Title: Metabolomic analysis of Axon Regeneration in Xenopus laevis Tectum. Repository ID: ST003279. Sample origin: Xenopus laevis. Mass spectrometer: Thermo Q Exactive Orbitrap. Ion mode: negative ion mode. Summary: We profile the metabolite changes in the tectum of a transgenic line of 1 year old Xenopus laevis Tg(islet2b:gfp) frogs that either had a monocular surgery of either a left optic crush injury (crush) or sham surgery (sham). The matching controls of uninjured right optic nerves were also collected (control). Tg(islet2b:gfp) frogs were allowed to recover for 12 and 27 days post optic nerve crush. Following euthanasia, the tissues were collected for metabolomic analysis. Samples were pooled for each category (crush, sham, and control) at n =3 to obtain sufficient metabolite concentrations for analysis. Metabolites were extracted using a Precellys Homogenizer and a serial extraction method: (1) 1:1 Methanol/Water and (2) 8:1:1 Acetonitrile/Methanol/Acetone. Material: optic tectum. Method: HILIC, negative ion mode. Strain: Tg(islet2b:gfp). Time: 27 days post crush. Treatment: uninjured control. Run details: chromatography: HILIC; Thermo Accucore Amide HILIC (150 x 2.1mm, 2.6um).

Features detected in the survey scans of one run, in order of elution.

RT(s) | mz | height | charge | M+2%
830 | 166.9148 | 6.3e3 | - | -
830 | 330.9640 | 6.3e3 | - | -
830 | 194.9883 | 6.2e3 | - | -
830 | 152.8828 | 6.0e3 | - | -
830 | 197.0380 | 5.7e3 | - | -
830 | 236.0960 | 5.6e3 | - | -
830 | 413.6505 | 5.6e3 | - | -
830 | 146.9651 | 5.4e3 | - | -
830 | 153.8678 | 5.4e3 | - | -
830 | 107.9927 | 5.2e3 | - | -
830 | 155.8649 | 5.0e3 | - | -
830 | 118.9297 | 4.6e3 | - | -
830 | 280.0703 | 4.5e3 | - | -
830 | 199.0351 | 4.4e3 | - | -
830 | 94.9893 | 4.3e3 | - | -
830 | 254.9972 | 4.0e3 | - | -
830 | 325.1847 | 4.0e3 | - | -
830 | 264.9348 | 3.8e3 | - | -
830 | 70.9448 | 3.6e3 | - | -
830 | 332.9224 | 3.6e3 | - | -
830 | 126.9349 | 3.4e3 | - | -
830 | 189.8576 | 3.4e3 | - | -
830 | 244.9855 | 3.3e3 | - | -
830 | 169.9281 | 3.3e3 | - | -
830 | 789.4401 | 2.8e3 | - | -
830 | 182.9880 | 2.7e3 | - | -
830 | 87.7176 | 2.2e3 | - | -
830 | 165.9850 | 2.0e3 | - | -
830 | 284.0811 | 1.8e3 | - | -
830 | 237.8614 | 1.6e3 | - | -
830 | 87.7135 | 1.5e3 | - | -
830 | 201.0321 | 1.5e3 | - | -
835 | 134.8937 | 1.8e4 | - | -
835 | 180.9724 | 1.1e4 | - | -
835 | 169.8329 | 5.3e3 | - | -
835 | 211.9730 | 3.5e3 | - | -
835 | 213.9703 | 2.3e3 | - | -
835 | 150.9407 | 2.3e3 | - | -
835 | 242.0017 | 1.7e3 | - | -
835 | 158.9385 | 1.7e3 | - | -
835 | 328.0550 | 1.5e3 | - | -
836 | 207.8364 | 4.1e4 | - | -
836 | 205.8393 | 4.0e4 | - | -
836 | 164.8354 | 3.9e4 | - | -
836 | 134.8651 | 3.5e4 | - | -
836 | 259.8165 | 3.5e4 | - | -
836 | 218.0932 | 3.4e4 | - | -
836 | 221.8522 | 3.4e4 | - | -
836 | 161.8414 | 3.3e4 | - | -
836 | 84.9499 | 3.2e4 | - | -
836 | 219.8551 | 3.2e4 | - | -
836 | 159.8444 | 3.0e4 | - | -
836 | 82.9707 | 2.9e4 | - | -
836 | 136.8621 | 2.7e4 | - | -
836 | 128.9586 | 2.2e4 | - | -
836 | 164.8387 | 2.0e4 | - | -
836 | 258.0467 | 2.0e4 | - | -
836 | 102.9556 | 1.7e4 | - | -
836 | 92.0058 | 1.7e4 | - | -
836 | 127.0003 | 1.7e4 | - | -
836 | 92.9268 | 1.7e4 | - | -
836 | 441.6815 | 1.6e4 | - | -
836 | 123.9010 | 1.6e4 | - | -
836 | 209.8334 | 1.5e4 | - | -
836 | 223.8493 | 1.4e4 | - | -
836 | 248.9605 | 1.3e4 | - | -
836 | 119.0339 | 1.3e4 | - | -
836 | 140.9118 | 1.2e4 | - | -
836 | 119.9459 | 1.1e4 | - | -
836 | 163.8385 | 1.1e4 | - | -
836 | 421.2272 | 1.0e4 | - | -
836 | 148.0065 | 9.2e3 | - | -
836 | 158.8459 | 8.6e3 | - | -
836 | 203.7987 | 8.5e3 | - | -
836 | 129.9748 | 8.0e3 | - | -
836 | 136.8609 | 7.9e3 | - | -
836 | 166.8342 | 7.7e3 | - | -
836 | 116.0028 | 7.5e3 | - | -
836 | 164.8371 | 7.5e3 | - | -
836 | 253.8269 | 6.8e3 | - | -
836 | 256.8220 | 6.6e3 | - | -
836 | 262.9765 | 5.7e3 | - | -
836 | 258.8192 | 5.5e3 | - | -
836 | 150.8858 | 5.4e3 | - | -
836 | 330.9640 | 5.4e3 | - | -
836 | 194.9882 | 5.3e3 | - | -
836 | 91.0044 | 5.3e3 | - | -
836 | 166.8358 | 4.4e3 | - | -
836 | 256.9943 | 4.4e3 | - | -
836 | 152.8829 | 4.2e3 | - | -
836 | 411.6532 | 4.2e3 | - | -
836 | 261.8135 | 4.2e3 | - | -
836 | 415.6473 | 3.9e3 | - | -
836 | 121.9430 | 3.9e3 | - | -
836 | 264.9347 | 3.7e3 | - | -
836 | 137.0082 | 3.5e3 | - | -
836 | 146.9651 | 3.3e3 | - | -
836 | 254.9974 | 3.2e3 | - | -
836 | 138.8592 | 3.2e3 | - | -
836 | 174.9554 | 3.0e3 | - | -
836 | 144.0343 | 2.2e3 | - | -
836 | 156.0559 | 2.0e3 | - | -
836 | 96.9864 | 1.5e3 | - | -
839 | 87.7185 | 1.6e3 | - | -
846 | 162.8383 | 3.4e4 | - | -
846 | 160.8412 | 3.3e4 | - | -
846 | 257.8194 | 3.2e4 | - | -
846 | 255.8223 | 2.7e4 | - | -
846 | 180.9724 | 1.2e4 | - | -
846 | 259.8164 | 1.1e4 | - | -
846 | 221.8522 | 1.0e4 | - | -
846 | 198.8080 | 9.4e3 | - | -
846 | 162.8416 | 8.4e3 | - | -
846 | 127.0002 | 4.1e3 | - | -
846 | 196.9465 | 2.5e3 | - | -
846 | 298.0966 | 2.1e3 | - | -
846 | 91.8757 | 1.5e3 | - | -
848 | 158.9902 | 7.8e3 | - | -
849 | 134.8937 | 1.9e4 | - | -
849 | 188.8970 | 1.1e4 | - | -
849 | 87.7168 | 2.0e3 | - | -
849 | 259.0501 | 1.5e3 | - | -
851 | 84.9499 | 2.7e4 | - | -
851 | 190.8941 | 9.7e3 | - | -
851 | 381.1605 | 9.3e3 | - | -
852 | 193.8151 | 3.6e4 | - | -
852 | 134.8651 | 3.3e4 | - | -
852 | 205.8393 | 2.4e4 | - | -
852 | 207.8364 | 2.3e4 | - | -
852 | 161.8415 | 2.3e4 | - | -
852 | 136.8622 | 2.3e4 | - | -
852 | 219.8551 | 2.2e4 | - | -
852 | 159.8444 | 2.0e4 | - | -
852 | 164.8354 | 1.8e4 | - | -
852 | 259.8165 | 1.8e4 | - | -
852 | 164.8388 | 1.5e4 | - | -
852 | 162.8417 | 1.5e4 | - | -
852 | 123.9011 | 1.4e4 | - | -
852 | 140.9118 | 1.4e4 | - | -
852 | 180.9725 | 1.3e4 | - | -
852 | 167.9310 | 1.1e4 | - | -
852 | 136.8610 | 9.2e3 | - | -
852 | 421.2271 | 8.7e3 | 1 | -
852 | 248.9606 | 8.3e3 | - | -
852 | 209.8335 | 8.2e3 | - | -
852 | 203.7988 | 8.1e3 | - | -
852 | 135.9701 | 8.0e3 | - | -
852 | 127.0003 | 7.5e3 | - | -
852 | 163.8385 | 7.5e3 | - | -
852 | 142.9089 | 7.5e3 | - | -
852 | 119.0339 | 7.3e3 | - | -
852 | 116.9275 | 7.3e3 | - | -
852 | 119.9460 | 7.1e3 | - | -
852 | 166.8343 | 7.0e3 | - | -
852 | 182.0220 | 6.9e3 | - | -
852 | 441.6818 | 6.2e3 | - | -
852 | 173.0844 | 5.8e3 | - | -
852 | 439.6846 | 5.6e3 | - | -
852 | 223.8492 | 5.4e3 | - | -
852 | 129.9748 | 5.3e3 | - | -
852 | 125.8993 | 5.3e3 | - | -
852 | 164.8372 | 5.3e3 | - | -
852 | 177.8442 | 5.2e3 | - | -
852 | 125.8981 | 5.0e3 | - | -
852 | 280.0703 | 4.9e3 | - | -
852 | 155.8734 | 4.3e3 | - | -
852 | 231.9316 | 4.2e3 | - | -
852 | 222.0801 | 4.1e3 | - | -
852 | 158.8459 | 3.9e3 | - | -
852 | 121.9430 | 3.6e3 | - | -
852 | 146.9651 | 3.5e3 | - | -
852 | 184.0191 | 3.1e3 | - | -
852 | 316.9483 | 3.1e3 | - | -
852 | 168.8314 | 2.7e3 | - | -
852 | 256.9944 | 2.6e3 | - | -
852 | 171.8313 | 2.6e3 | - | -
852 | 437.6877 | 2.5e3 | - | -
852 | 325.1848 | 2.4e3 | - | -
852 | 311.1690 | 2.3e3 | - | -
852 | 789.4691 | 2.2e3 | - | -
852 | 156.0559 | 1.9e3 | - | -
852 | 233.9183 | 1.8e3 | - | -
852 | 108.9008 | 1.8e3 | - | -
854 | 105.0182 | 4.1e4 | - | -
854 | 163.9879 | 1.5e3 | - | -
857 | 162.8382 | 9.0e3 | - | -
860 | 84.9499 | 2.5e4 | - | -
860 | 107.9927 | 5.2e3 | - | -
860 | 104.9527 | 2.7e3 | - | -
860 | 87.7175 | 1.8e3 | - | -
861 | 160.8412 | 3.9e4 | - | -
861 | 221.8522 | 1.7e4 | - | -
861 | 140.9118 | 1.3e4 | - | -
861 | 123.9011 | 1.3e4 | - | -
861 | 128.9586 | 1.1e4 | - | -
861 | 142.9089 | 8.4e3 | - | -
861 | 119.9459 | 7.8e3 | - | -
861 | 166.8334 | 4.5e3 | - | -
861 | 87.7147 | 2.0e3 | - | -
863 | 84.9500 | 3.8e4 | - | -
863 | 92.9268 | 1.9e4 | - | -
863 | 102.9556 | 1.3e4 | - | -
863 | 94.9239 | 1.2e4 | - | -
863 | 94.9893 | 7.3e3 | - | -
863 | 96.9864 | 2.6e3 | - | -
864 | 136.8907 | 8.9e3 | - | -
865 | 219.8551 | 4.3e4 | - | -
865 | 161.8414 | 4.3e4 | - | -
865 | 259.8164 | 3.8e4 | - | -
865 | 136.8621 | 3.6e4 | - | -
865 | 134.8937 | 3.1e4 | - | -
865 | 162.8417 | 2.9e4 | 1 | 92
865 | 258.0467 | 2.8e4 | 1 | -
865 | 209.0677 | 2.5e4 | - | -
865 | 128.9586 | 2.2e4 | - | -
865 | 188.8970 | 2.2e4 | - | -
865 | 127.0003 | 1.5e4 | - | -
865 | 163.8385 | 1.5e4 | - | -
865 | 136.8610 | 1.5e4 | - | -
865 | 116.9274 | 1.5e4 | - | -
865 | 167.9310 | 1.5e4 | - | -
865 | 135.9700 | 1.5e4 | - | -
865 | 209.8335 | 1.4e4 | - | -
865 | 223.8493 | 1.4e4 | - | -
865 | 182.0220 | 1.2e4 | - | -
865 | 166.8343 | 1.2e4 | - | -
865 | 441.6816 | 1.2e4 | - | -
865 | 200.1189 | 1.2e4 | - | -
865 | 125.8992 | 1.2e4 | - | -
865 | 153.8678 | 9.9e3 | - | -
865 | 186.1031 | 9.7e3 | - | -
865 | 166.8355 | 9.5e3 | - | -
865 | 439.6845 | 7.4e3 | - | -
865 | 150.8858 | 7.0e3 | - | -
865 | 258.8191 | 5.9e3 | - | -
865 | 155.8734 | 5.5e3 | - | -
865 | 443.6788 | 5.5e3 | - | -
865 | 261.8136 | 4.9e3 | - | -
865 | 199.0351 | 4.9e3 | - | -
865 | 179.9021 | 4.9e3 | - | -
865 | 127.8962 | 4.8e3 | - | -
865 | 158.8458 | 4.6e3 | - | -
865 | 108.9008 | 4.3e3 | - | -
865 | 135.8938 | 4.2e3 | - | -
865 | 189.9311 | 3.8e3 | - | -
865 | 232.1091 | 2.9e3 | - | -
865 | 186.8636 | 2.9e3 | - | -
865 | 126.9040 | 2.1e3 | - | -
865 | 183.8890 | 2.0e3 | - | -
865 | 120.9268 | 1.9e3 | - | -
865 | 105.9593 | 1.9e3 | - | -
865 | 249.9423 | 1.8e3 | - | -
865 | 173.8284 | 1.8e3 | - | -
866 | 789.4428 | 1.6e3 | - | -
869 | 180.9725 | 2.8e4 | - | -
869 | 238.9317 | 5.3e3 | - | -
869 | 240.9288 | 2.1e3 | - | -
869 | 87.7135 | 1.6e3 | - | -
871 | 173.0907 | 3.4e4 | - | -
871 | 248.9606 | 1.3e4 | - | -
871 | 316.9481 | 6.7e3 | - | -
871 | 264.9347 | 5.2e3 | - | -
871 | 118.9297 | 4.8e3 | - | -
871 | 196.9466 | 3.9e3 | - | -
871 | 110.8979 | 2.6e3 | - | -
871 | 789.4595 | 1.9e3 | - | -
871 | 182.9295 | 1.5e3 | - | -
872 | 166.8340 | 5.4e3 | - | -
874 | 134.8937 | 2.7e4 | - | -
877 | 136.8908 | 1.7e4 | - | -
877 | 93.0067 | 7.2e3 | - | -
877 | 256.8220 | 4.8e3 | - | -
877 | 162.9022 | 4.5e3 | - | -
877 | 72.9418 | 3.8e3 | - | -
877 | 156.0559 | 3.3e3 | - | -
877 | 282.0675 | 3.2e3 | - | -
877 | 169.8628 | 3.0e3 | - | -
877 | 214.0485 | 2.9e3 | - | -
877 | 284.0812 | 2.8e3 | - | -
877 | 173.8284 | 1.9e3 | - | -
879 | 161.8414 | 4.4e4 | - | -
879 | 207.8364 | 4.2e4 | - | -
879 | 205.8393 | 4.1e4 | - | -
879 | 221.8522 | 3.9e4 | - | -
879 | 188.8970 | 3.7e4 | - | -
879 | 123.9010 | 3.0e4 | - | -
879 | 180.9725 | 3.0e4 | - | -
879 | 162.8417 | 2.9e4 | - | -
879 | 92.0058 | 2.9e4 | - | -
879 | 164.8387 | 2.7e4 | - | -
879 | 92.9268 | 2.6e4 | - | -
879 | 421.2271 | 2.5e4 | 1 | -
879 | 259.8165 | 2.5e4 | - | -
879 | 381.1605 | 2.1e4 | 1 | 33
879 | 190.8941 | 2.0e4 | - | -
879 | 127.0003 | 1.9e4 | - | -
879 | 144.9226 | 1.8e4 | - | -
879 | 164.8353 | 1.8e4 | - | -
879 | 119.0339 | 1.8e4 | - | -
879 | 94.9239 | 1.7e4 | - | -
879 | 148.0065 | 1.7e4 | - | -
879 | 102.9556 | 1.7e4 | - | -
879 | 182.0220 | 1.6e4 | - | -
879 | 136.8610 | 1.6e4 | - | -
879 | 119.9459 | 1.5e4 | - | -
879 | 167.8360 | 1.5e4 | - | -
879 | 248.9606 | 1.5e4 | - | -
879 | 135.9700 | 1.5e4 | - | -
879 | 163.8385 | 1.3e4 | - | -
879 | 116.0028 | 1.2e4 | - | -
879 | 203.7987 | 1.2e4 | - | -
879 | 166.8342 | 1.1e4 | - | -
879 | 125.8992 | 1.1e4 | - | -
879 | 257.0530 | 9.7e3 | - | -
879 | 153.8677 | 9.5e3 | - | -
879 | 125.8981 | 9.4e3 | - | -
879 | 256.9943 | 9.0e3 | - | -
879 | 170.9435 | 8.3e3 | - | -
879 | 316.9481 | 7.8e3 | - | -
879 | 150.8858 | 7.8e3 | - | -
879 | 236.0959 | 7.6e3 | - | -
879 | 152.8829 | 7.6e3 | - | -
879 | 166.8358 | 7.5e3 | - | -
879 | 155.8733 | 7.5e3 | - | -
879 | 262.9764 | 7.4e3 | - | -
879 | 146.9651 | 7.0e3 | - | -
879 | 107.9927 | 6.9e3 | - | -
879 | 117.9999 | 6.9e3 | - | -
879 | 231.9316 | 6.8e3 | - | -
879 | 138.8592 | 6.8e3 | - | -
879 | 254.9973 | 6.7e3 | - | -
879 | 222.0801 | 6.7e3 | - | -
879 | 155.8648 | 6.7e3 | - | -
879 | 121.9430 | 6.5e3 | - | -
879 | 197.0380 | 6.5e3 | - | -
879 | 196.9465 | 6.5e3 | - | -
879 | 194.9882 | 6.2e3 | - | -
879 | 238.9316 | 6.2e3 | - | -
879 | 150.9407 | 5.9e3 | - | -
879 | 250.1117 | 5.8e3 | - | -
879 | 253.8269 | 5.6e3 | - | -
879 | 118.9297 | 5.5e3 | - | -
879 | 280.0703 | 5.5e3 | - | -
879 | 70.9448 | 5.5e3 | - | -
879 | 236.0870 | 5.4e3 | - | -
879 | 179.8414 | 5.3e3 | - | -
879 | 169.8733 | 5.3e3 | - | -
879 | 169.9281 | 5.3e3 | - | -
879 | 325.1846 | 5.2e3 | - | -
879 | 245.9474 | 5.1e3 | - | -
879 | 311.1691 | 5.0e3 | - | -
879 | 330.9640 | 4.9e3 | - | -
879 | 443.6787 | 4.8e3 | - | -
879 | 278.0733 | 4.5e3 | - | -
879 | 211.9731 | 4.5e3 | - | -
879 | 437.6874 | 4.4e3 | - | -
879 | 258.9914 | 4.4e3 | - | -
879 | 168.8314 | 4.3e3 | - | -
879 | 240.0047 | 4.0e3 | - | -
879 | 189.8609 | 3.9e3 | - | -
879 | 158.8459 | 3.7e3 | - | -
879 | 115.0026 | 3.7e3 | - | -
879 | 184.0190 | 3.7e3 | - | -
879 | 171.8703 | 3.6e3 | - | -
879 | 230.0072 | 3.6e3 | - | -
879 | 209.0614 | 3.5e3 | - | -
879 | 259.9633 | 3.5e3 | - | -
879 | 130.9556 | 3.5e3 | - | -
879 | 344.9794 | 3.3e3 | - | -
879 | 163.9879 | 3.3e3 | - | -
879 | 144.0344 | 3.2e3 | - | -
879 | 209.8266 | 3.1e3 | - | -
879 | 213.9702 | 3.1e3 | - | -
879 | 120.9268 | 3.0e3 | - | -
879 | 128.9320 | 3.0e3 | - | -
879 | 171.8299 | 2.9e3 | - | -
879 | 145.9489 | 2.9e3 | - | -
879 | 233.9181 | 2.8e3 | - | -
879 | 144.9060 | 2.8e3 | - | -
879 | 182.9881 | 2.7e3 | - | -
879 | 265.1482 | 2.6e3 | - | -
879 | 306.9195 | 2.6e3 | - | -
879 | 146.0314 | 2.5e3 | - | -
879 | 154.8799 | 2.5e3 | - | -
879 | 157.8716 | 2.5e3 | - | -
879 | 96.9209 | 2.4e3 | - | -
879 | 270.0654 | 2.4e3 | - | -
879 | 298.9432 | 2.3e3 | - | -
879 | 192.0195 | 2.3e3 | - | -
879 | 171.8599 | 2.1e3 | - | -
879 | 192.0509 | 2.1e3 | - | -
879 | 789.4292 | 2.1e3 | - | -
879 | 201.0321 | 2.0e3 | - | -
879 | 165.9850 | 1.9e3 | - | -
879 | 297.1532 | 1.8e3 | - | -
879 | 142.8958 | 1.8e3 | - | -
879 | 96.9589 | 1.8e3 | - | -
879 | 129.0183 | 1.8e3 | - | -
879 | 256.9195 | 1.7e3 | - | -
879 | 226.0487 | 1.7e3 | - | -
